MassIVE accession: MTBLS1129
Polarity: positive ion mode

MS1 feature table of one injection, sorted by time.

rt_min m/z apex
8.72 217.107 1.9e4
8.72 245.099 4.9e3
8.72 139.097 3.7e3
8.74 150.102 7.1e3
8.74 236.073 5.6e3
8.75 321.316 5.3e3
8.76 248.059 4.6e3
8.76 149.082 5.9e3
8.77 217.104 1.8e4
8.78 437.195 3.2e3
8.78 236.073 4.4e3
8.78 243.941 3.3e3
8.82 217.107 1.8e4
8.82 248.055 4.1e3
8.82 152.118 3.4e3
8.83 312.327 1.8e4
8.85 494.315 3.9e3
8.85 577.415 3.2e3
8.86 441.297 2.0e4
8.87 419.313 6.1e3
8.89 429.373 7.1e3
8.89 236.070 4.2e3
8.92 165.112 5.2e3
8.94 247.167 3.1e3
8.95 165.115 5.0e3
8.97 245.099 4.3e3
8.98 314.113 3.3e3
9.00 284.294 2.2e4
9.00 209.199 2.1e4
9.00 312.327 1.2e4
9.00 241.883 9.9e3
9.00 140.999 7.5e3
9.00 316.928 6.4e3
9.00 167.990 5.3e3
9.00 310.304 4.6e3
9.00 318.930 3.8e3
9.00 403.240 3.5e3
9.00 179.062 3.1e3
9.01 190.957 5.3e3
9.01 139.097 3.5e3
9.01 190.105 3.5e3
9.03 220.026 6.0e3
9.03 217.107 1.7e4
9.04 236.073 3.9e3
9.04 152.118 3.4e3
9.04 165.113 5.1e3
9.05 455.314 6.8e3
9.05 248.059 3.6e3
9.06 230.141 3.3e3
9.06 217.104 1.6e4
9.09 314.109 3.2e3
9.11 488.356 5.0e3
9.11 236.070 3.9e3
9.12 229.139 7.9e3
9.12 190.109 3.2e3
9.14 248.055 3.4e3
9.15 220.023 5.4e3
9.18 236.070 3.8e3
9.18 270.279 3.4e3
9.18 190.105 3.3e3
9.19 248.059 3.4e3
9.19 245.102 3.5e3
9.21 190.110 4.0e3
9.24 164.120 4.3e3
9.28 236.073 4.1e3
9.29 248.055 3.4e3
9.31 220.023 5.3e3
9.36 245.099 4.7e3
9.36 581.367 4.5e3
9.37 188.958 5.3e3
9.38 220.026 5.1e3
9.38 217.107 1.6e4
9.42 220.023 5.1e3
9.42 406.262 3.5e3
9.42 139.095 3.5e3
9.44 488.361 4.4e3
9.44 581.362 4.1e3
9.46 217.107 1.7e4
9.50 284.292 1.8e4
9.50 312.327 1.1e4
9.50 316.930 8.6e3
9.50 318.925 4.3e3
9.50 132.055 4.3e3
9.51 220.026 5.8e3
9.51 581.366 5.7e3
9.51 362.902 4.5e3
9.51 625.391 3.3e3
9.51 230.138 3.1e3
9.52 217.104 2.0e4
9.52 488.356 5.0e3
9.53 229.139 9.4e3
9.53 248.055 3.7e3
9.54 531.407 1.1e4
9.56 245.099 5.2e3
9.57 427.354 3.3e3
9.61 229.142 9.3e3
9.62 248.055 3.3e3
9.63 220.023 5.8e3
9.64 229.139 9.4e3
9.64 149.081 5.5e3
9.66 230.141 3.3e3
9.71 245.099 4.7e3
9.72 248.055 3.4e3
9.73 229.142 8.8e3
9.74 139.096 3.3e3
9.74 429.371 3.2e3
9.75 245.099 5.0e3
9.77 620.438 3.7e3
9.77 236.070 5.0e3
9.79 229.142 9.2e3
9.80 220.026 5.4e3
9.82 243.941 4.8e3
9.83 581.360 4.6e3
9.84 236.073 4.7e3
9.86 243.944 4.8e3
9.87 416.363 1.0e4
9.87 415.357 7.3e3
9.90 217.107 1.9e4
9.92 248.055 3.4e3
9.92 245.102 4.7e3
9.93 236.070 5.0e3
9.95 581.360 4.3e3
9.95 220.026 5.1e3
9.95 243.941 4.6e3
10.00 209.198 1.7e4
10.00 338.342 1.7e4
10.00 312.326 1.5e4
10.00 316.929 8.6e3
10.00 140.998 8.2e3
10.00 393.214 4.8e3
10.01 413.266 9.3e3
10.01 359.240 7.4e3
10.01 581.365 6.7e3
10.01 538.338 3.4e3
10.01 229.139 1.1e4
10.01 220.023 5.5e3
10.02 620.434 4.5e3
10.03 230.138 3.3e3
10.04 245.099 4.9e3
10.04 494.322 4.0e3
10.04 247.163 4.3e3
10.06 243.941 4.3e3
10.08 247.167 3.8e3
10.09 218.151 3.2e3
10.09 220.023 5.7e3
10.10 625.390 3.8e3
10.11 245.099 4.8e3
10.13 133.074 3.1e3
10.15 538.345 3.1e3
10.15 229.142 1.1e4
10.15 236.070 5.7e3
10.15 248.055 3.6e3
10.16 488.363 5.0e3
10.17 220.026 5.1e3
10.19 226.948 1.2e4
10.21 248.052 3.5e3
10.23 229.142 1.1e4
10.23 444.331 3.5e3
10.24 430.912 5.0e3
10.25 229.139 1.1e4
10.28 236.070 5.1e3
10.34 236.073 5.1e3
10.34 218.148 3.2e3
10.36 218.151 3.3e3
10.39 247.163 4.3e3
10.40 359.243 4.7e3
10.43 625.395 3.3e3
10.43 218.151 3.2e3
10.44 229.142 1.0e4
10.44 229.139 9.8e3
10.44 158.028 3.3e3
10.46 248.055 3.3e3
10.47 220.023 5.9e3
10.48 245.096 3.2e3
10.48 279.092 1.4e4
10.50 123.092 1.9e4
10.50 164.117 7.7e3
10.50 137.107 6.6e3
10.50 152.117 5.5e3
10.50 176.116 4.3e3
10.50 147.090 3.2e3
10.50 338.341 1.1e4
10.50 140.999 1.1e4
10.50 316.930 6.8e3
10.50 488.883 3.6e3
10.50 318.926 3.4e3
10.51 138.102 2.1e4
10.51 150.102 1.5e4
10.51 109.075 1.1e4
10.51 133.074 3.7e3
10.52 207.124 3.3e3
10.52 126.066 3.2e3
10.52 149.082 6.3e3
10.52 139.096 4.2e3
10.53 97.076 1.7e4
10.55 100.111 6.3e3
10.56 185.114 1.1e4
10.56 488.355 6.4e3
10.57 444.332 3.8e3
10.57 152.118 3.7e3
10.57 229.139 1.6e4
10.57 301.072 7.3e3
10.58 149.931 1.6e4
10.58 121.966 1.3e4
10.58 326.876 1.2e4
10.58 420.887 6.7e3
10.58 123.964 6.4e3
10.58 425.217 5.6e3
10.58 337.103 5.5e3
10.58 62.930 4.1e3
10.58 333.152 4.1e3
10.58 359.239 2.1e4
10.58 236.070 1.6e4
10.58 447.902 1.3e4
10.58 532.382 1.2e4
10.58 301.076 7.6e3
10.58 441.234 7.1e3
10.58 515.890 6.3e3
10.58 191.127 6.1e3
10.58 204.122 5.9e3
10.58 379.913 4.9e3
10.58 561.414 4.5e3
10.58 517.385 4.1e3
10.58 318.926 3.6e3
10.58 179.129 3.5e3
10.58 530.839 3.1e3
10.59 463.216 1.6e4
10.59 576.409 1.5e4
10.59 713.441 1.1e4
10.59 620.436 1.0e4
10.59 177.113 6.8e3
10.59 664.460 6.6e3
10.59 583.876 5.8e3
10.59 719.852 5.5e3
10.59 254.138 5.4e3
10.59 605.441 4.7e3
10.59 787.837 4.6e3
10.59 531.207 3.8e3
10.59 599.199 3.5e3
10.59 311.085 2.4e4
10.59 148.086 2.1e4
10.59 184.985 1.9e4
10.59 434.163 1.6e4
10.59 206.137 1.3e4
10.59 189.112 1.3e4
10.59 312.191 1.3e4
10.59 370.244 1.1e4
10.59 90.977 9.8e3
10.59 162.102 9.2e3
10.59 207.125 8.1e3
10.59 136.087 4.8e3
10.59 388.253 4.5e3
10.59 295.164 4.3e3
10.59 134.070 4.1e3
10.60 163.097 2.1e4
10.60 344.301 2.0e4
10.60 268.060 1.8e4
10.60 806.566 1.4e4
10.60 837.609 1.3e4
10.60 798.541 1.1e4
10.60 353.219 1.1e4
10.60 850.665 9.4e3
10.60 327.199 8.4e3
10.60 213.113 8.4e3
10.60 190.107 7.0e3
10.60 336.193 6.6e3
10.60 756.540 6.5e3
10.60 432.278 6.4e3
10.60 751.532 6.3e3
10.60 283.172 3.1e3
10.60 218.911 2.3e4
10.60 772.614 2.1e4
10.60 328.895 2.0e4
10.60 234.883 1.6e4
10.60 872.563 1.3e4
10.60 154.004 1.0e4
10.60 774.612 7.6e3
10.60 175.096 6.1e3
10.60 734.570 6.1e3
10.60 424.778 5.8e3
10.60 498.229 4.8e3
10.60 176.091 4.5e3
10.60 802.677 3.9e3
10.60 71.953 3.8e3
10.61 216.950 2.0e4
10.61 478.762 2.0e4
10.61 478.329 1.9e4
10.61 167.986 1.9e4
10.61 240.965 1.6e4
10.61 331.844 1.6e4
10.61 461.801 1.5e4
10.61 505.239 1.5e4
10.61 173.928 1.2e4
10.61 464.756 1.2e4
10.61 815.689 1.1e4
10.61 321.209 9.5e3
10.61 312.919 8.0e3
10.61 184.074 7.9e3
10.61 306.892 7.9e3
10.61 427.314 7.8e3
10.61 316.916 7.6e3
10.61 362.238 7.3e3
10.61 372.869 7.1e3
10.61 926.516 7.1e3
10.61 102.954 6.2e3
10.61 360.846 5.9e3
10.61 116.972 5.6e3
10.61 318.876 5.5e3
10.61 399.263 5.4e3
10.61 923.498 4.2e3
10.61 380.270 3.6e3
10.61 627.533 2.0e4
10.61 299.888 1.9e4
10.61 99.512 1.8e4
10.61 463.261 1.7e4
10.61 490.816 1.5e4
10.61 347.817 1.2e4
10.61 405.792 1.1e4
10.61 577.516 8.2e3
10.61 100.510 7.8e3
10.61 462.825 7.0e3
10.61 132.902 6.9e3
10.61 491.221 5.5e3
10.61 451.258 5.2e3
10.61 433.808 5.1e3
10.61 606.556 5.0e3
10.61 92.503 4.0e3
10.61 490.216 3.9e3
10.61 575.501 3.9e3
10.61 625.520 3.3e3
10.61 599.505 3.1e3
10.62 91.504 2.2e4
10.62 124.957 2.1e4
10.62 182.962 1.6e4
10.62 603.532 1.2e4
10.62 69.994 7.8e3
10.62 289.922 6.6e3
10.62 91.008 5.4e3
10.62 121.961 3.3e3
10.62 115.962 2.0e4
10.62 186.956 1.4e4
10.62 303.883 1.2e4
10.62 369.349 4.1e3
10.63 61.008 1.4e4
10.63 117.958 7.1e3
10.63 108.961 6.5e3
10.63 167.548 5.2e3
10.63 90.008 4.9e3
10.63 111.983 2.2e4
10.63 133.928 1.4e4
10.63 126.969 1.3e4
10.63 237.866 8.1e3
10.63 296.860 6.0e3
10.63 248.168 4.0e3
10.63 298.866 3.2e3
10.64 238.943 1.1e4
10.64 197.914 1.0e4
10.64 98.512 1.0e4
10.64 149.081 8.7e3
10.64 266.935 6.6e3
10.64 101.950 6.6e3
10.64 245.914 5.9e3
10.64 280.883 5.3e3
10.64 262.915 5.3e3
10.64 371.841 4.2e3
10.64 204.889 4.0e3
10.64 342.838 3.6e3
10.64 229.939 3.4e3
10.64 184.002 2.4e4
10.64 278.891 1.6e4
10.64 118.064 1.5e4
10.64 272.933 1.1e4
10.64 201.975 6.1e3
10.64 294.864 4.1e3
10.64 277.860 3.5e3
10.64 378.814 3.1e3
10.65 258.887 1.4e4
10.65 68.994 1.4e4
10.65 272.936 9.8e3
10.65 127.966 8.2e3
10.65 209.940 4.7e3
10.65 293.857 4.5e3
10.65 229.142 3.3e3
10.65 199.977 3.2e3
10.66 126.956 1.2e4
10.66 149.956 1.1e4
10.66 242.913 7.9e3
10.66 136.463 4.9e3
10.66 99.985 3.6e3
10.66 73.531 6.4e3
10.66 217.955 3.5e3
10.67 247.894 2.3e4
10.67 275.888 2.2e4
10.67 82.014 8.4e3
10.67 156.040 8.3e3
10.67 56.966 5.5e3
10.67 189.962 5.2e3
10.67 129.952 7.7e3
10.68 123.040 1.9e4
10.68 176.970 9.4e3
